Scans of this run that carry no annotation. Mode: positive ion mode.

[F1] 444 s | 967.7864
164.1585 37
177.0521 40
185.0789 37
191.1406 40
210.1407 38
265.1404 53
271.1317 39
277.1569 42
306.1373 38
423.2281 52
449.3218 100
450.3276 69
451.3318 42
455.3100 36
455.3538 36
477.2897 41
482.3862 40
513.3214 54
524.3676 41
533.3751 44
549.3746 69
609.3371 37
810.5186 48
939.7244 37
954.6634 44
964.6882 39
965.6207 54
965.6876 62

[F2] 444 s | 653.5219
97.0655 28
102.0192 31
105.0667 28
106.0717 27
119.0822 30
121.1046 51
134.9183 34
139.0704 30
156.0986 30
161.1302 28
196.8191 30
197.0833 30
211.0945 100
212.0979 34
223.1226 31
227.1247 42
266.1386 28
291.1269 30
331.2177 30
336.1615 32
357.0652 29
395.1709 32
431.2595 30
465.3347 32
466.3763 41
485.3154 28
650.4335 37
651.4498 93

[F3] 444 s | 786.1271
125.0978 33
131.9048 26
143.0831 30
153.1371 26
184.0742 100
189.0361 30
189.1318 26
227.1287 39
329.2013 31
337.2733 29
369.1869 30
449.3154 55
456.3647 26
477.3245 29
489.2763 31
544.3546 28
593.3941 30
649.4515 33
653.4492 28
750.0501 26
771.3793 27
782.5416 32
783.5275 71
783.6125 29
783.6347 55
784.4936 31
784.5528 67
784.5936 30

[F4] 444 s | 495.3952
65.0340 32
95.0833 36
113.9292 32
121.0957 28
123.0798 30
125.1089 32
151.0794 25
173.1367 29
197.1540 26
203.1915 26
223.1405 27
236.1512 27
241.1386 39
261.1119 32
279.2132 28
341.3072 44
399.3165 29
401.3536 26
410.8629 28
439.3247 33
454.3134 28
456.3672 29
481.3881 34
486.7021 32
492.3557 36
492.8015 32
493.3470 100
493.3826 42

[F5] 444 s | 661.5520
107.0818 29
109.0999 26
145.1026 32
157.1147 32
165.0694 27
184.0632 29
188.8311 31
191.0757 28
195.0017 32
211.0919 48
231.1331 32
249.1514 38
251.8637 29
274.1592 28
314.2940 28
317.1832 28
335.1848 27
348.9617 27
359.2217 31
361.2224 45
417.2643 27
431.2531 27
492.3515 32
503.3466 29
617.4366 28
648.8622 27
658.4333 56
659.4563 100

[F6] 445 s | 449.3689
109.0871 59
131.0794 57
131.8866 52
135.1147 69
165.0898 75
175.1364 77
177.1130 51
202.1696 98
205.0354 100
211.1134 54
242.2004 59
249.1570 62
282.1149 57
327.0834 54
331.2178 77
362.1220 52
377.3084 66
379.1841 52
381.3440 97
385.1552 61
390.8032 90
393.1063 54
407.9419 75
408.3437 61
425.8833 70
443.7498 92
447.2461 62
447.2924 84

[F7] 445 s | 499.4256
107.0838 71
109.0684 64
111.1257 60
120.0891 58
136.1383 73
158.0758 71
171.0967 63
178.1599 62
179.1007 85
192.1079 63
208.1117 78
215.1457 58
221.1074 60
241.1431 59
247.0741 67
259.2065 64
265.2493 66
266.2880 85
276.2176 60
310.2587 71
314.2787 60
339.2839 100
344.8432 63
361.2636 64
439.3374 66
481.3998 62
495.3477 71
496.3681 66

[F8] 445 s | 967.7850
146.8276 50
159.1176 47
189.0498 46
189.1674 52
194.1335 65
195.0989 66
201.1194 52
207.1393 46
247.1803 71
311.1490 64
319.1553 55
347.2143 54
396.3400 52
449.3239 70
451.3304 46
453.2970 52
455.2264 47
480.3489 63
535.4189 60
549.3840 100
585.4286 46
660.3912 55
745.4882 63
963.6295 50
964.6120 63
965.6213 82
965.6644 82
967.7971 97

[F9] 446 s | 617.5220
109.0684 17
141.0661 18
145.1289 19
151.1088 20
154.0856 19
155.0229 19
165.0540 18
169.1074 16
183.9957 17
184.0720 35
185.0059 17
185.1358 17
236.1054 18
299.1721 17
317.1717 100
318.1722 44
319.1922 32
338.8722 21
345.2568 21
356.7647 20
363.2202 38
397.3639 19
417.4836 19
444.3447 17
547.3701 18
576.7045 18
603.3806 17
615.4241 85

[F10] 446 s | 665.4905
119.0887 15
125.0934 19
160.8303 15
171.0977 13
195.0724 13
207.1392 13
211.0943 18
227.1271 15
239.1216 14
277.1072 13
324.3414 13
337.2119 13
361.2198 13
364.2213 17
405.3193 14
409.1902 15
453.3531 13
477.3181 19
479.3445 13
491.3332 31
491.3745 14
505.3483 34
506.3447 31
507.3826 15
661.4881 36
662.4901 100
663.4641 35
663.4747 51

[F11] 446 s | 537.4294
93.0716 54
109.0621 43
117.0727 39
119.0844 50
133.0997 50
138.1597 41
161.0599 49
161.1003 41
161.1334 41
169.1230 41
225.1113 64
239.1339 51
260.1229 39
263.1593 39
279.1202 54
285.2330 39
299.0654 46
308.1990 42
309.2052 47
309.2787 38
321.2368 51
448.1211 53
509.3329 46
519.4080 41
531.7715 45
534.3793 48
535.3619 71
535.3885 100

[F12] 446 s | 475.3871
60.9251 82
91.0549 59
119.0866 92
129.0836 77
163.1207 100
172.9746 58
203.1717 58
218.2133 56
223.1048 61
247.1803 55
303.2686 59
317.2362 52
339.2090 48
343.9279 53
359.2555 64
381.3206 58
403.3041 53
406.3729 52
412.2668 48
415.3411 55
421.2749 62
437.3056 55
450.1313 70
465.9454 70
472.3328 73
473.3057 62
473.3403 64
475.3858 70

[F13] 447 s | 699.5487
133.0263 14
149.0964 13
153.0903 19
177.0944 13
226.9538 19
276.9814 13
289.1434 13
333.1712 13
334.2646 13
361.2460 13
375.2177 15
380.2612 16
389.2597 13
401.2296 66
402.2300 27
403.2365 15
404.2392 16
443.2321 14
445.2529 26
511.3634 14
542.4470 15
543.3895 13
602.0479 14
666.4398 14
695.4777 21
696.4803 46
696.6781 14
697.4653 100

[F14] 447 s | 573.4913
129.0541 31
157.8382 32
159.1149 34
163.1485 31
166.1466 30
167.1066 31
249.1153 32
277.1435 31
283.1443 39
288.8410 35
298.0585 39
301.1529 31
305.1620 45
316.1425 32
319.1870 30
333.2090 40
348.3821 36
355.2187 30
367.3130 31
373.2709 34
398.3076 32
403.2242 30
463.2363 31
505.3418 59
513.0508 33
568.3110 33
571.3464 34
571.4028 100

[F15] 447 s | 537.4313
103.0541 66
151.1160 54
160.1098 56
177.1234 62
178.0881 59
195.0959 51
205.1947 58
209.0783 69
211.0988 62
211.1298 68
212.0996 55
225.1061 58
237.9268 59
244.2190 54
255.0833 73
267.1126 62
290.1673 56
300.9700 52
313.2710 52
340.2058 58
362.6593 65
427.8920 52
466.1726 54
490.3411 63
520.3454 63
523.3808 59
534.3678 100
535.3685 99

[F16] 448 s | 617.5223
107.0405 28
119.0843 28
157.0846 25
175.1505 29
184.0793 43
195.0654 27
202.9250 25
203.0110 27
235.0950 25
247.0582 34
259.2607 25
293.2137 25
304.6691 26
306.1809 27
317.1657 90
318.1781 57
337.2013 34
347.2120 45
348.2522 27
361.2066 27
378.2318 27
397.1417 27
411.3607 25
428.3899 27
493.3223 26
615.4136 100
615.4783 37
617.5244 46

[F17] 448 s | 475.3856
96.0884 14
107.0899 22
120.0955 21
149.0842 17
160.1274 14
161.1456 20
163.1180 19
169.1048 19
199.1273 18
213.1609 19
215.1718 17
222.1582 17
223.1280 100
225.0425 14
235.1285 14
243.9518 19
276.2273 17
279.1533 14
303.2339 21
313.2745 19
328.3250 18
395.3627 20
414.3890 19
424.4970 17
445.3888 18
464.2854 15
471.4901 17
473.3746 14

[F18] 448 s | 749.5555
109.0628 27
148.9822 26
151.0403 27
168.0385 24
207.0902 25
249.1078 35
253.1401 25
261.1451 34
265.1046 24
265.1532 26
267.1269 34
291.1841 25
313.2701 37
401.2364 36
402.2245 33
419.2273 32
448.3524 30
494.2363 38
558.3572 27
562.4480 25
575.4059 25
677.4619 31
732.4761 25
745.4591 45
745.5165 56
746.5057 27
747.4983 100
747.5383 59

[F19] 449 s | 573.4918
143.0878 32
154.1254 35
175.1125 32
175.1494 35
235.0906 50
244.1416 32
249.1084 80
252.1255 50
259.2351 38
261.1422 45
275.1578 32
297.0706 33
303.1957 35
319.1514 36
375.2367 38
377.2115 35
393.2991 35
421.3521 40
429.3081 34
455.2631 32
461.2610 36
505.3730 38
530.8223 39
533.3681 37
545.3801 32
553.3360 38
560.5866 41
571.3847 100

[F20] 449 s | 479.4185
52.9501 5
57.0643 6
75.9533 5
91.0605 7
97.0635 7
105.0705 8
107.0919 5
119.0887 9
121.1022 5
158.9669 6
159.0748 7
174.1324 7
186.1055 7
191.1745 5
223.1320 100
224.1325 9
225.1320 6
253.1369 6
255.1912 6
320.2963 6
338.2024 5
369.6873 7
443.3390 7
465.3529 6
477.2808 6
477.3409 18
477.3954 12
477.4415 5

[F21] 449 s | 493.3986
79.9454 12
95.0832 10
99.1355 10
107.0858 11
109.1036 13
119.0822 10
125.0977 13
126.0023 11
135.1169 10
163.1460 10
181.0815 20
183.0635 11
187.1079 12
241.1552 15
295.3559 12
325.0865 14
335.2545 10
344.1637 18
365.1211 10
365.2579 10
371.0804 17
453.1272 12
453.3317 100
454.3413 42
455.3393 13
490.3190 12
491.2693 11
491.3542 16

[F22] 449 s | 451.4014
45.9715 42
56.9847 43
88.0926 45
105.0678 62
119.1104 42
133.0996 67
135.1215 77
137.1330 62
145.0991 100
155.0005 43
157.1070 52
159.1141 69
160.1239 67
175.0888 46
175.1490 63
176.1508 46
177.1720 46
188.1157 42
194.0862 46
197.1279 42
200.1556 48
201.1638 100
203.1775 42
218.1984 44
241.2052 44
361.1763 50
391.3341 75
449.3230 83

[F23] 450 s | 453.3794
105.0683 51
119.0856 82
131.0804 49
131.8315 75
133.0651 58
133.1018 55
147.1214 66
154.8568 65
159.0871 51
159.1197 53
162.1415 60
171.0988 51
173.1317 54
181.9806 49
185.1328 53
187.1456 99
197.1342 100
199.1479 67
201.1637 57
202.1629 66
203.1855 61
212.9575 55
215.1628 67
267.2000 51
320.7303 55
451.3327 66
451.3450 88
451.8196 57

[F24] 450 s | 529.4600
65.9818 36
88.9906 44
105.0704 43
109.1026 39
133.1031 37
142.9402 44
147.1142 47
151.1085 41
155.1044 37
160.0844 46
161.0596 43
173.1417 46
201.1610 39
207.1389 37
221.0981 41
249.1049 37
251.1348 36
253.1451 48
254.1472 41
271.2000 39
289.1348 43
299.1922 41
329.3596 40
337.3140 45
347.1395 40
509.3705 37
520.9946 42
527.3789 100

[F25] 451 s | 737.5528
95.0831 16
97.0987 15
99.0790 15
133.0995 18
139.0748 16
153.0925 16
161.1353 15
192.1075 15
205.1175 17
207.1045 15
223.0985 15
228.1343 15
286.1400 15
318.0011 18
364.2160 15
393.2064 16
419.2481 15
423.3501 15
435.2654 16
443.2569 17
475.3360 16
478.2601 16
479.2265 16
481.2402 19
499.0846 17
733.5697 21
734.5071 24
735.4604 100

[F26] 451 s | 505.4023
97.1026 26
105.0826 28
109.0993 25
134.9619 24
135.0751 35
145.1023 26
149.1059 26
153.1270 23
159.1172 24
167.0370 33
184.8920 46
190.1419 25
191.1413 41
193.8561 28
200.1723 28
202.1635 25
223.1304 50
249.1100 23
250.1129 31
267.1480 28
295.1575 24
307.1834 24
388.9648 40
393.3105 30
399.2404 32
463.1844 29
491.3759 28
503.3310 100

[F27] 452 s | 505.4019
106.0736 52
109.0619 38
125.0575 42
137.0979 50
142.9355 39
185.1300 41
195.1762 50
219.1047 56
223.1336 89
223.1727 42
224.1346 93
249.1122 87
251.2040 41
262.1823 38
267.1155 40
300.9316 40
306.3301 47
313.2697 43
340.8769 39
351.2529 46
380.3032 42
408.2986 44
437.3588 40
465.3289 44
466.1806 40
491.8740 42
502.4041 93
503.3344 100

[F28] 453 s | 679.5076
111.0839 25
125.0927 30
157.0837 22
171.1012 25
197.0799 28
211.0954 71
213.1131 48
227.1263 21
253.1039 22
383.2076 23
384.2501 16
389.8994 16
421.2610 20
423.1988 100
424.2012 17
469.3542 16
483.3748 26
491.3365 80
492.3360 50
492.3777 17
495.3872 21
505.3505 95
506.3526 56
519.3626 16
617.4067 26
661.4644 18
676.4553 16
677.4539 96

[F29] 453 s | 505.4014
105.0196 29
105.0685 24
121.1089 27
135.1100 23
149.0770 29
152.1860 25
171.1174 28
178.8639 27
181.0448 26
186.8850 23
223.1297 100
237.0015 22
247.0934 26
249.1152 59
314.8252 22
362.2203 29
376.1156 23
397.3599 25
410.2584 22
425.6533 24
435.3200 27
441.8792 24
465.3102 32
466.1716 30
482.2289 24
489.3676 25
503.3315 33
503.4530 23

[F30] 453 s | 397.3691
109.1037 95
146.1079 93
195.1182 73
199.1470 57
201.0598 91
201.1585 71
213.0826 55
215.1893 100
242.2002 57
285.2799 38
326.1847 68
345.3565 48
368.7437 68
379.3350 89
381.0720 48
386.4322 89

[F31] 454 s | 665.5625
93.0754 20
107.0858 21
117.0705 24
125.0943 20
135.1123 21
149.0964 21
161.1323 21
193.1234 21
199.0236 23
209.0759 21
211.0911 29
225.1115 20
225.1560 21
285.1859 25
353.2295 79
354.2259 33
409.2552 66
410.2708 22
449.3147 39
477.3389 31
628.4246 22
645.4372 21
649.4295 28
654.4458 23
662.4639 36
662.9420 33
663.4674 100
664.0292 21

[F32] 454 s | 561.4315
71.9016 17
91.0586 15
163.1094 20
177.1579 14
205.0011 16
206.8016 19
207.2651 15
211.0844 16
219.0541 19
233.1111 36
249.1098 100
261.1516 26
263.1552 23
279.2397 15
283.1545 15
305.1333 38
306.1401 25
308.2025 22
313.2792 30
317.1702 20
349.2588 19
445.2974 14
447.3342 18
493.3473 21
493.7863 17
532.6109 19
559.3586 31
559.3981 37

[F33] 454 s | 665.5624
92.1224 27
105.0715 25
129.9865 26
131.0929 24
135.0808 23
203.1884 23
209.0773 24
209.1529 24
211.1005 38
273.0043 23
313.2739 40
348.1296 26
351.2097 30
353.2299 70
354.2256 28
362.2292 23
370.2418 24
389.9619 23
407.2342 33
409.2538 49
523.3680 34
549.3616 50
619.7900 23
661.4689 27
662.3568 44
662.4370 64
663.3484 38
663.4587 100

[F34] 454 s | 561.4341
105.0663 12
135.0775 14
163.0773 11
174.1953 11
176.1270 12
192.1435 11
199.0346 11
206.8958 11
209.1156 17
226.9436 11
240.0355 11
249.1090 100
250.1115 18
257.2154 11
263.1603 19
272.1638 13
277.1400 19
305.1389 34
306.1374 11
307.1827 16
318.1680 14
319.2209 22
350.3155 11
359.3946 11
411.3776 12
479.8733 12
558.7657 13
559.3890 22

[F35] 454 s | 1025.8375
97.1066 27
162.8539 26
166.0568 25
181.1100 24
273.1160 24
348.2595 27
371.1875 24
409.2235 24
423.2521 34
445.2375 24
498.8983 23
505.3458 39
533.3893 25
545.3622 26
545.4280 33
548.1511 24
548.3669 37
561.3756 100
562.3756 28
571.4247 26
589.4125 29
613.4300 30
615.3622 26
755.4969 25
779.4464 26
1021.7129 54
1022.6508 25
1023.7067 52

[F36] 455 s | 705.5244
148.8463 36
149.0962 39
157.0845 88
209.1127 48
209.2363 35
211.0943 47
257.1357 44
263.1244 55
306.1389 51
375.2095 44
379.2102 46
401.2231 47
402.2290 45
403.2439 55
437.2111 37
449.2913 54
449.3162 48
451.2274 45
517.3478 73
532.3606 45
550.4067 36
560.8594 38
585.4278 47
701.4933 41
702.4594 42
702.5089 48
703.1736 39
703.4559 100

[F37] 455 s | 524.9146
87.9302 54
96.0981 54
109.1015 56
123.0444 58
147.0829 58
149.0598 58
151.1111 61
157.0596 53
158.0980 53
163.1078 60
169.1228 62
171.0627 58
207.0960 59
208.1103 55
255.2133 58
257.2544 54
259.0944 54
261.1306 76
270.1794 64
286.1771 53
336.2705 62
387.2375 60
397.0305 78
459.8525 78
483.3446 58
484.3527 100
485.3752 54
523.3997 85

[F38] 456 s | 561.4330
136.1053 26
143.1350 21
163.1557 22
194.0109 21
205.0004 22
211.2047 19
219.1321 25
223.0001 27
233.1197 33
249.1080 100
251.1261 22
263.1600 41
283.1502 19
289.1951 19
304.1583 19
305.1313 43
307.2073 19
309.2741 23
313.3018 20
341.9161 20
349.2701 39
359.2128 21
412.3663 22
453.3461 19
525.3614 31
558.3954 45
558.8491 20
559.3900 41

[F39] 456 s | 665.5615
116.0804 21
121.1010 22
123.0463 27
129.0718 23
145.1093 22
147.0850 25
161.1343 31
191.1383 23
193.0952 23
213.0587 24
277.1739 22
303.1637 22
313.2817 34
351.1741 38
353.2267 86
409.2616 41
410.2651 43
450.3196 30
507.3584 28
544.4780 23
547.3483 27
561.3788 23
609.8091 22
633.2272 23
635.4459 27
662.3590 36
662.4547 70
663.4655 100

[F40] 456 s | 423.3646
97.1063 100
105.0763 83
119.0818 78
120.9728 70
132.0529 80
137.1001 91
144.1097 48
147.9303 56
162.0754 74
176.1187 67
177.0885 63
177.1573 72
185.1216 65
201.7873 50
211.1502 76
211.1820 83
253.1552 94
257.1351 76
257.1893 78
271.2422 89
276.9772 44
310.2155 78
321.1466 74
322.1451 72
353.3014 54
388.7289 59
403.2468 70
421.2530 82

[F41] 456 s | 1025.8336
159.1195 21
169.1457 22
180.0860 21
258.8311 22
265.1719 21
423.3207 37
424.3319 24
449.2400 32
485.3327 23
503.1256 22
505.3436 100
505.3899 23
509.2773 21
521.3719 27
531.3594 25
532.2834 24
545.4343 27
549.4309 21
551.4324 21
561.3759 43
562.3617 26
586.4132 26
633.2722 21
894.1956 21
915.0749 25
1006.6467 25
1023.6443 49
1023.7074 24

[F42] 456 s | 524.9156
93.0732 23
95.0849 19
99.0501 22
107.0917 20
109.0971 19
125.1085 21
139.1098 25
148.1626 20
149.1032 19
149.1323 22
163.1176 20
229.1171 21
239.1269 22
262.1110 20
353.2154 20
419.2230 20
438.3235 23
470.2935 22
485.3619 75
494.8414 24
507.4122 19
521.3788 29
521.5385 23
522.3810 47
522.8444 23
523.2672 32
523.3589 100
523.3994 72

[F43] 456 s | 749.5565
107.0863 15
171.1048 24
209.1225 16
227.1283 24
239.1392 18
241.1299 17
245.1359 18
267.1201 64
267.1604 26
268.1260 29
305.1346 22
435.2464 17
455.2788 15
490.2824 17
493.2391 100
494.2377 21
505.3417 35
506.3470 15
531.3616 15
561.3781 58
562.3776 18
629.4571 16
682.4672 16
731.4870 19
745.4803 19
746.4817 16
746.5308 18
747.5193 57

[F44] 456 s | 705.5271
144.9368 14
149.0922 15
158.9840 15
225.1612 14
261.1415 23
263.1241 17
295.2458 16
305.1356 33
365.1923 17
401.2299 28
402.2270 36
403.2060 14
403.2450 26
406.2312 15
416.0856 14
418.2260 14
447.2841 20
531.3754 17
560.3953 20
568.4753 14
585.4317 28
589.4750 14
619.4272 17
635.4471 14
701.4767 17
702.4448 19
702.5051 18
703.4944 100

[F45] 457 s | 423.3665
93.0732 78
96.0843 66
97.0947 60
109.1014 63
116.0569 60
160.1271 65
161.1327 58
162.1060 80
177.0914 60
184.1221 66
196.1274 74
207.1588 83
217.1976 97
230.0514 71
241.2012 48
262.1435 55
262.1757 52
269.1897 54
282.9231 52
293.1349 66
327.8418 51
335.1770 51
337.2079 68
361.1077 48
377.1761 82
387.3349 58
411.8824 100
421.1270 51

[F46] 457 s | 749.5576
95.0850 34
125.0264 21
135.1167 30
139.1076 30
163.1161 20
209.1174 25
227.1201 23
238.1258 23
267.1191 100
267.1587 24
268.1235 37
283.1542 22
483.2559 38
491.2908 30
493.2444 41
494.2408 26
495.3198 26
505.3539 37
506.3682 35
560.3927 22
561.3779 56
621.4042 22
629.4514 49
686.4459 20
703.4637 21
714.2324 23
745.5020 22
747.5138 75

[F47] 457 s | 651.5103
91.0490 15
107.0879 16
111.0783 19
117.0688 15
121.0977 16
171.1002 16
177.0914 16
187.1403 16
211.0961 28
227.1272 27
241.1919 16
291.1262 16
291.1922 28
292.2028 20
318.9839 15
395.2042 50
396.2029 23
424.3365 15
441.3628 26
463.3440 32
477.3535 44
493.3303 18
505.3489 25
585.4172 31
617.4252 17
648.4167 17
648.4713 20
649.4445 100

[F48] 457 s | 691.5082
105.0764 24
123.0818 29
171.1017 19
209.0780 91
211.0935 29
227.1262 21
353.2282 22
361.2360 20
363.2383 20
413.2071 19
433.2200 18
435.1964 47
436.1973 18
438.2074 17
503.3312 53
504.3324 14
504.3829 18
505.3535 54
506.3501 34
667.1367 16
673.4721 15
678.4583 16
686.9690 26
687.4478 29
687.9518 15
688.4549 32
688.5181 15
689.4542 100

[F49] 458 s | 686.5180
121.0189 34
163.0797 36
179.0976 39
207.1080 49
209.0829 39
261.1496 45
353.1561 35
363.2497 37
377.2302 43
385.2345 79
387.2097 36
401.2353 37
433.2179 51
441.2431 33
498.2867 33
503.3318 53
506.3530 36
533.3878 38
603.3793 34
606.6564 34
640.7209 36
651.4595 34
664.4224 38
682.4709 45
683.4470 100
683.4877 96
684.4863 92
684.9617 63

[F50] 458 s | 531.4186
119.0841 100
121.1021 92
151.1133 39
163.0822 41
163.1432 39
194.2328 40
195.1373 49
197.0140 52
199.1326 40
200.2482 38
202.8142 53
250.1098 37
251.8094 38
261.1464 37
263.1200 56
357.0645 38
372.8900 36
375.2322 37
387.2889 95
425.2340 46
447.3467 82
463.3486 39
465.2020 37
469.3027 38
514.3615 47
520.0234 37
529.3571 64
529.3920 89

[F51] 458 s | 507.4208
137.0420 11
149.0861 12
150.0933 11
167.0961 8
174.9859 9
188.1509 12
209.1164 14
225.1137 11
227.2041 9
251.1213 11
257.0334 11
265.2661 12
284.2425 10
293.1996 11
312.2542 9
312.8026 9
323.2529 10
330.8985 10
344.1779 11
363.2724 10
377.1336 9
393.3498 9
395.8344 11
408.9134 9
412.3789 11
464.3189 11
504.3535 9
505.3516 100

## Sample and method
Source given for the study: LapTop
Mass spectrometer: maXis
Study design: 47 runs from 96-well plate positions, measured on a maXis instrument.
Title: LapTop v2
Repository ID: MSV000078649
